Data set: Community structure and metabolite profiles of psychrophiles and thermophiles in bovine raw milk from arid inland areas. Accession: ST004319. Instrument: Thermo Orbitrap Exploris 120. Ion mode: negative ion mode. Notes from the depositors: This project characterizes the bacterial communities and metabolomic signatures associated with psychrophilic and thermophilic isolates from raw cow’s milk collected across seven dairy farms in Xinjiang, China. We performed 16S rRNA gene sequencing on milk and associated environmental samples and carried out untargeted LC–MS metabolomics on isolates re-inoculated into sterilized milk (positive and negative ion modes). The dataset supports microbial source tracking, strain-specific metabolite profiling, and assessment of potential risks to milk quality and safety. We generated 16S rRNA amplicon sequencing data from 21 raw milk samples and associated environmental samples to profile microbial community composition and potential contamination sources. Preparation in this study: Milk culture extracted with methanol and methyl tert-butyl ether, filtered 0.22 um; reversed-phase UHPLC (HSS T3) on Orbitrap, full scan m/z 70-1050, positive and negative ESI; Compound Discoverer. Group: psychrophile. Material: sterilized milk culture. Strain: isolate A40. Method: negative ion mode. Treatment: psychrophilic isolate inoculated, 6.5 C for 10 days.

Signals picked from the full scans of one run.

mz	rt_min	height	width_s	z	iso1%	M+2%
362.9422	0.01	1.2e4	4	-	-	-
271.8895	0.02	1.4e4	5	-	-	-
293.1773	0.02	1.1e4	2	-	-	-
276.9205	0.02	1.4e4	1	-	-	-
256.2373	0.03	1.4e4	33	-	-	-
102.9341	0.03	1.1e4	13	-	-	-
116.9242	0.04	2.5e4	6	-	-	-
201.1139	0.04	1.1e4	5	-	-	-
156.0673	0.04	1.0e4	9	-	-	-
173.0366	0.05	1.5e4	4	-	-	-
540.8390	0.05	1.3e4	14	-	-	-
194.8914	0.05	3.0e4	4	-	-	-
370.9925	0.06	1.2e4	7	-	-	-
159.8933	0.06	1.5e4	2	-	-	-
508.8795	0.06	1.0e4	6	-	-	-
199.0984	0.07	1.4e4	5	-	-	-
154.9993	0.07	1.3e4	12	-	-	-
116.9344	0.07	2.4e4	34	-	-	-
195.9021	0.08	3.5e4	3	-	-	-
112.9862	0.08	1.3e5	5	-	-	-
114.9350	0.09	1.5e5	2	-	-	-
101.0249	0.09	1.4e5	2	-	-	-
134.8952	0.09	1.7e5	2	-	-	-
235.8728	0.09	1.3e4	10	-	-	-
210.9726	0.10	1.1e4	6	-	-	-
174.9513	0.10	1.0e4	5	-	-	-
390.8821	0.11	1.7e4	1	-	-	-
267.0738	0.11	1.1e4	6	-	-	-
274.8892	0.11	2.3e4	1	-	-	-
370.8892	0.11	1.4e4	6	-	-	-
474.8922	0.11	1.2e4	2	-	-	-
131.0719	0.12	1.1e4	2	-	-	-
205.0360	0.12	1.1e4	5	-	-	-
127.0042	0.12	1.1e4	7	-	-	-
502.8616	0.12	1.0e4	4	-	-	-
114.9346	0.14	1.7e5	1	-	-	-
226.9286	0.14	1.3e4	3	-	-	-
145.0989	0.14	1.2e4	7	-	-	-
199.0985	0.14	1.2e4	2	-	-	-
198.9019	0.14	1.4e4	40	-	-	-
